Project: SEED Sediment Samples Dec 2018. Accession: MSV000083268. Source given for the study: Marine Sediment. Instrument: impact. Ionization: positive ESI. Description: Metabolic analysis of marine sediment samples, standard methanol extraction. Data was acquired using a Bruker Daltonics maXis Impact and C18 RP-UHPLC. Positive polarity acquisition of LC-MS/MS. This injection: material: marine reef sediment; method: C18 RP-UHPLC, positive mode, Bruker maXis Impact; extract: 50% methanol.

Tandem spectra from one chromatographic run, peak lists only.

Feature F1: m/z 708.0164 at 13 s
{"peaks": [[80.949,37],[90.977,50],[158.965,20],[204.956,80],[205.958,25],[206.954,15],[216.922,46],[218.921,16],[226.953,15],[262.916,61],[263.917,17],[264.912,36],[272.944,100],[273.944,23],[290.944,36],[308.911,18],[318.938,64],[390.857,15]]}

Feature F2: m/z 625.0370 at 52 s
{"peaks": [[477.990,4],[540.006,11],[558.018,4],[622.029,100],[623.032,17]]}

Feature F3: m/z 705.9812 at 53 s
{"peaks": [[602.021,14],[644.007,100],[645.014,11],[705.983,19]]}

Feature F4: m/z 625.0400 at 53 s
{"peaks": [[477.990,4],[540.007,11],[558.018,3],[622.029,100],[623.032,17]]}

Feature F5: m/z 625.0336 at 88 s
{"peaks": [[477.990,4],[540.006,11],[558.017,3],[622.029,100],[623.032,18]]}

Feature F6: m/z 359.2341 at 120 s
{"peaks": [[202.103,4],[209.165,5],[237.145,18],[246.149,100],[247.107,4],[249.156,20],[255.152,6],[265.120,23],[283.137,18],[284.133,6],[301.144,31],[311.130,11],[329.139,8]]}

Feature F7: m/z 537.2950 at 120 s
{"peaks": [[249.157,8],[250.155,3],[265.124,12],[283.131,13],[284.140,4],[301.145,20],[302.145,4],[311.128,100],[312.129,10],[329.138,62],[330.143,12],[491.289,19],[492.294,7]]}

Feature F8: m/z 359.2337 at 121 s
{"peaks": [[209.161,5],[237.145,27],[246.148,100],[247.150,9],[249.158,25],[265.121,20],[266.124,4],[283.136,19],[301.144,28],[311.126,15],[329.140,6]]}

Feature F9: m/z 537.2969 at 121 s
{"peaks": [[249.156,15],[265.123,25],[266.125,4],[283.134,18],[284.134,3],[293.118,4],[301.142,18],[302.144,7],[311.128,100],[312.132,13],[319.158,4],[329.139,55],[330.141,8],[491.293,13],[492.295,6]]}

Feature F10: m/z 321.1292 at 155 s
{"peaks": [[145.017,7],[163.025,6],[181.042,3],[189.045,6],[207.051,6],[233.070,11],[251.080,3],[261.131,28],[262.135,4],[277.094,5],[303.138,3],[319.137,100]]}

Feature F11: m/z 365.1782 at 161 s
{"peaks": [[207.057,3],[347.169,100],[348.177,14],[349.169,5],[365.177,46]]}

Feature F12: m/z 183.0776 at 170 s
{"peaks": [[95.023,10],[98.976,15],[100.991,79],[104.031,9],[113.036,14],[115.008,8],[117.039,14],[119.002,35],[124.990,9],[126.044,16],[135.049,8],[139.052,20],[143.001,14],[145.017,100],[161.013,7],[161.064,11],[163.027,77],[181.039,25]]}

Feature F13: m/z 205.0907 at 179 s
{"peaks": [[100.991,69],[104.031,7],[113.036,7],[117.038,13],[119.001,27],[124.991,9],[126.043,22],[137.013,8],[139.051,35],[143.002,12],[145.017,100],[148.056,7],[161.064,39],[163.028,65],[181.038,14],[183.078,16],[189.043,59],[205.092,9]]}

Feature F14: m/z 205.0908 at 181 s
{"peaks": [[70.981,4],[95.024,6],[100.991,56],[104.031,5],[113.035,5],[115.005,4],[117.040,7],[119.001,32],[126.044,15],[135.049,9],[139.051,33],[143.000,8],[145.017,100],[161.065,27],[163.027,50],[181.039,6],[183.079,11],[189.044,52]]}

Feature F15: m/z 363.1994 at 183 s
{"peaks": [[361.184,59],[363.199,100]]}

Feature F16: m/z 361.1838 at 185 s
{"peaks": [[194.114,2],[361.183,100]]}

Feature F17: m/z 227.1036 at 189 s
{"peaks": [[100.991,43],[117.038,7],[119.002,18],[124.991,9],[126.043,15],[139.052,36],[143.002,9],[145.017,100],[148.056,7],[161.064,47],[163.028,66],[181.038,14],[183.077,29],[189.043,64],[205.090,16],[207.054,54],[225.066,7],[227.102,9]]}

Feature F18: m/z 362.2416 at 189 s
{"peaks": [[362.242,100]]}

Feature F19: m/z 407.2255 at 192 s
{"peaks": [[405.209,33],[407.225,100]]}

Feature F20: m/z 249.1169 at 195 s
{"peaks": [[100.991,40],[119.001,15],[126.043,13],[139.052,34],[145.017,97],[148.058,8],[152.059,10],[161.064,52],[163.027,68],[174.072,11],[181.038,22],[183.078,30],[189.043,91],[205.091,36],[207.054,71],[227.103,45],[233.070,100],[249.117,35]]}

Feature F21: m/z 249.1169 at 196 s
{"peaks": [[100.991,37],[119.001,15],[126.043,13],[139.051,38],[145.017,86],[148.057,8],[161.065,48],[163.028,78],[174.071,10],[181.038,16],[183.078,32],[189.043,100],[205.091,31],[207.054,56],[225.066,10],[227.104,40],[233.069,95],[249.117,31]]}

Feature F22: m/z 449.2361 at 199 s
{"peaks": [[89.060,3],[133.085,2],[177.113,1],[449.236,100]]}

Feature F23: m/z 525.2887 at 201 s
{"peaks": [[271.130,1],[525.289,100]]}

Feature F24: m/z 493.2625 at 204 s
{"peaks": [[491.319,2],[493.262,100]]}

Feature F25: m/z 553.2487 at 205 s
{"peaks": [[133.084,4],[437.242,2],[495.239,22],[496.246,5],[497.242,2],[509.221,2],[523.273,6],[553.247,100]]}

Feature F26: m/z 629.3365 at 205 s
{"peaks": [[251.082,3],[277.097,5],[391.171,4],[435.187,3],[497.222,3],[541.246,5],[569.314,59],[569.394,3],[570.321,12],[571.327,3],[585.278,60],[586.282,27],[587.287,3],[611.321,21],[612.326,3],[622.026,3],[627.316,11],[629.335,100]]}

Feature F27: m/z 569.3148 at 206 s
{"peaks": [[293.143,2],[569.315,100]]}

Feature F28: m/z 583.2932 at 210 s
{"peaks": [[525.295,5],[580.267,3],[581.326,6],[583.294,100]]}

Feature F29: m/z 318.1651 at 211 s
{"peaks": [[111.041,18],[145.016,50],[161.064,27],[163.028,36],[174.073,15],[181.039,18],[189.043,54],[190.047,16],[207.054,58],[208.058,22],[233.069,100],[234.073,35],[251.080,47],[252.083,21],[277.096,40],[278.100,25],[315.658,99],[316.160,37]]}

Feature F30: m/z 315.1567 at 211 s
{"peaks": [[139.051,9],[145.017,33],[161.065,29],[163.027,26],[174.073,18],[183.078,17],[189.043,48],[196.085,19],[205.090,14],[207.054,39],[218.098,12],[227.105,9],[233.069,72],[251.080,37],[271.130,15],[277.095,44],[293.143,37],[315.156,100]]}

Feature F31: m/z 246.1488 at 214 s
{"peaks": [[148.009,6],[165.033,6],[166.017,6],[174.103,4],[183.110,10],[184.027,6],[187.099,7],[192.115,4],[197.123,4],[201.127,9],[210.133,6],[215.134,5],[219.135,13],[224.139,11],[228.138,78],[237.143,100],[238.146,6],[246.148,42]]}

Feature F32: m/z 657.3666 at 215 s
{"peaks": [[337.169,1],[657.367,100]]}

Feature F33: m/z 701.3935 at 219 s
{"peaks": [[701.394,100],[701.748,1]]}

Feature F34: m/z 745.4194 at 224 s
{"peaks": [[745.419,100]]}

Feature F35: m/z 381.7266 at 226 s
{"peaks": [[73.029,22],[80.054,17],[89.060,83],[120.049,20],[124.080,17],[133.086,100],[161.064,16],[174.075,17],[177.114,24],[196.085,24],[218.101,20],[233.072,30],[321.118,19],[337.170,26]]}

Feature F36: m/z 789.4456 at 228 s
{"peaks": [[133.085,1],[789.445,100]]}

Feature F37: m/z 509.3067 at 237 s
{"peaks": [[87.043,4],[89.060,26],[133.086,22],[145.085,3],[177.114,6],[472.258,100],[472.759,59],[473.260,31],[473.761,5]]}

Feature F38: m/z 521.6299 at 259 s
{"peaks": [[89.060,100],[133.085,98],[144.077,32],[166.090,18],[177.112,65],[221.137,18],[233.072,18],[393.215,24],[405.208,22],[437.237,50],[449.239,41],[481.262,61],[482.268,19],[493.262,37]]}

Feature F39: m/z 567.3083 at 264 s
{"peaks": [[89.059,4],[133.085,7],[144.076,3],[166.089,2],[177.111,4],[233.069,1],[277.093,1],[437.234,3],[449.233,2],[481.255,2],[493.259,2],[525.288,3],[537.283,2],[565.302,21],[565.636,18],[567.307,100]]}

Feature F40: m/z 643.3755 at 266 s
{"peaks": [[87.043,13],[89.059,59],[101.058,18],[124.078,7],[133.085,100],[134.088,10],[145.085,15],[146.093,6],[175.096,7],[177.110,31],[349.181,5],[569.325,6],[596.659,45],[596.993,40],[597.329,20],[597.666,9],[602.313,14],[641.345,10]]}

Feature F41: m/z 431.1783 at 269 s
{"peaks": [[124.937,15],[185.114,5],[287.063,13],[288.067,1],[431.178,100]]}

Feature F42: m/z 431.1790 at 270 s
{"peaks": [[83.086,1],[124.938,15],[142.944,1],[177.110,1],[185.115,4],[201.109,2],[287.064,14],[288.067,2],[313.078,1],[376.210,1],[415.233,1],[431.178,100]]}

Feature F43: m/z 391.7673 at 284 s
{"peaks": [[81.068,13],[109.100,11],[140.144,13],[229.144,100],[230.145,17],[389.178,52]]}

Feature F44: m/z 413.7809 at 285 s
{"peaks": [[123.116,17],[185.145,16],[229.144,100],[230.144,13]]}

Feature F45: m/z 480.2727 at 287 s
{"peaks": [[89.061,11],[121.075,9],[125.097,11],[133.086,9],[137.131,9],[149.022,32],[177.110,9],[178.048,12],[197.116,19],[199.132,10],[215.127,100],[216.130,14],[273.149,10],[302.176,9],[303.184,8],[349.184,8],[361.202,7],[383.219,10]]}

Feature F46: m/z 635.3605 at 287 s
{"peaks": [[89.060,1],[133.088,1],[148.037,1],[154.157,1],[199.135,2],[200.135,1],[201.110,1],[215.128,3],[216.133,1],[283.182,1],[284.169,1],[449.210,1],[563.306,1],[603.373,1],[632.360,4],[632.852,1],[633.402,10],[635.362,100]]}

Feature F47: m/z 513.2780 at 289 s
{"peaks": [[89.058,4],[133.086,3],[199.135,2],[215.127,13],[216.133,2],[221.131,2],[229.124,2],[405.224,2],[511.257,2],[513.277,100]]}

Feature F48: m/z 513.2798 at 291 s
{"peaks": [[89.062,5],[95.087,9],[121.075,16],[123.117,5],[133.087,7],[137.129,10],[149.022,23],[199.135,5],[215.129,22],[296.162,6],[302.175,6],[394.048,9],[450.213,5],[467.193,16],[486.192,10],[505.164,6],[511.183,100],[513.282,26]]}

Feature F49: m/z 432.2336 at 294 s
{"peaks": [[229.145,46],[230.149,16],[233.068,12],[240.112,11],[412.227,14],[429.261,14],[432.231,100]]}

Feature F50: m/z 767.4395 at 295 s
{"peaks": [[89.061,1],[133.086,1],[199.132,10],[200.137,1],[215.128,6],[259.151,1],[763.448,1],[764.444,2],[764.930,1],[765.429,3],[767.440,100]]}

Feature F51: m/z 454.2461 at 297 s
{"peaks": [[80.947,11],[109.101,11],[229.142,40],[454.249,100]]}

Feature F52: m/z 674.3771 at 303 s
{"peaks": [[109.102,4],[166.089,3],[177.109,3],[199.132,21],[215.126,3],[243.156,3],[244.162,3],[303.179,4],[547.305,3],[671.358,5],[671.868,4],[672.370,7],[674.376,100]]}

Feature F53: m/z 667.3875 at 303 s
{"peaks": [[89.059,15],[109.100,5],[133.084,6],[145.084,5],[199.130,33],[215.127,7],[622.028,17],[649.378,5],[665.364,12],[667.385,100]]}

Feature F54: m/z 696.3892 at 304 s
{"peaks": [[89.060,3],[133.085,4],[199.135,30],[200.136,3],[213.146,4],[481.246,3],[525.285,3],[693.403,86],[694.408,28],[694.887,5],[696.390,100]]}

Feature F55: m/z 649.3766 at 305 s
{"peaks": [[105.034,2],[122.059,1],[134.061,1],[137.133,1],[149.022,2],[199.134,3],[213.149,5],[258.187,3],[287.214,5],[302.176,2],[331.203,3],[390.241,2],[628.686,1],[646.380,1],[647.285,1],[647.364,5],[647.413,18],[649.378,100]]}

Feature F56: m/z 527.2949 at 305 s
{"peaks": [[89.061,7],[109.101,5],[133.090,8],[155.105,4],[199.100,5],[199.133,48],[200.136,5],[223.135,4],[225.152,4],[229.142,4],[324.183,4],[524.788,9],[525.291,13],[527.292,100]]}

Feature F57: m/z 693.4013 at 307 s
{"peaks": [[133.100,1],[213.149,10],[214.149,2],[361.202,1],[673.374,1],[691.383,2],[693.403,100]]}

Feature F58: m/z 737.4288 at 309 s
{"peaks": [[213.147,10],[214.153,1],[351.201,2],[379.204,1],[413.176,6],[431.180,2],[432.178,1],[695.388,2],[734.428,1],[735.401,3],[737.428,100]]}

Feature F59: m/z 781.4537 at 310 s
{"peaks": [[197.155,1],[213.148,4],[351.207,1],[778.461,1],[779.447,2],[781.455,100]]}

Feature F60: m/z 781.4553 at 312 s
{"peaks": [[213.149,15],[239.169,2],[257.173,2],[445.213,2],[467.198,4],[587.113,2],[779.418,3],[781.457,100]]}

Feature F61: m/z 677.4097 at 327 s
{"peaks": [[215.122,3],[674.395,3],[675.393,100],[677.408,67]]}

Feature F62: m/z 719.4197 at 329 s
{"peaks": [[215.129,3],[241.181,3],[716.404,4],[716.920,6],[717.407,11],[719.421,100]]}

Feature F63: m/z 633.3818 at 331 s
{"peaks": [[205.098,5],[633.382,100]]}

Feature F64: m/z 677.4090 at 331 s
{"peaks": [[205.100,6],[226.951,3],[674.683,4],[675.044,3],[675.403,3],[677.406,100]]}

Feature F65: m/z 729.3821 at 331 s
{"peaks": [[322.243,11],[393.206,8],[699.372,8],[727.410,10],[729.384,100]]}

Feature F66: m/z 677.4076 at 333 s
{"peaks": [[137.132,23],[138.137,9],[154.160,10],[284.167,20],[285.167,13],[301.201,9],[356.209,10],[448.227,11],[449.227,26],[450.215,12],[467.237,9],[509.355,10],[585.353,11],[603.361,39],[604.369,11],[674.400,100],[675.404,29],[677.408,84]]}

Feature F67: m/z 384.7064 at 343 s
{"peaks": [[81.071,5],[93.070,4],[95.084,4],[121.023,5],[133.028,6],[135.118,5],[137.131,10],[148.039,9],[149.023,100],[154.160,6],[166.049,15],[284.164,8]]}

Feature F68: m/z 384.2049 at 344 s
{"peaks": [[81.070,5],[95.084,6],[105.031,4],[121.027,8],[133.027,4],[135.116,3],[137.133,23],[148.038,23],[149.023,100],[150.026,9],[151.026,4],[166.049,36],[175.015,10],[234.112,7],[284.164,42],[285.170,7],[286.180,4],[302.197,4]]}

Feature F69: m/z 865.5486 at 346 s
{"peaks": [[133.085,1],[319.226,1],[323.259,6],[324.259,2],[823.361,1],[827.327,2],[828.333,1],[833.337,1],[834.001,1],[834.357,1],[834.494,1],[845.346,1],[846.344,1],[861.518,2],[862.402,1],[862.524,4],[863.531,5],[865.551,100]]}

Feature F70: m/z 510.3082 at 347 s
{"peaks": [[95.086,3],[147.118,5],[275.208,4],[279.230,4],[287.063,3],[323.260,14],[324.262,4],[471.189,9],[472.200,4],[507.286,3],[508.293,15],[508.790,7],[510.308,100]]}

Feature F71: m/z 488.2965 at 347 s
{"peaks": [[107.087,5],[121.102,5],[265.082,11],[323.258,17],[488.296,100]]}

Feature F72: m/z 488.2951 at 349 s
{"peaks": [[81.069,10],[85.103,10],[121.100,8],[149.092,8],[161.130,10],[323.259,67],[485.281,11],[485.781,10],[486.280,30],[488.294,100]]}

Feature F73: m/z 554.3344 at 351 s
{"peaks": [[89.059,9],[121.102,5],[279.233,6],[290.210,8],[323.258,16],[437.194,5],[460.266,4],[481.250,4],[552.322,18],[552.815,7],[554.333,100]]}

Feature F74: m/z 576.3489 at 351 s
{"peaks": [[323.256,14],[324.260,8],[574.331,16],[574.836,9],[576.350,100]]}
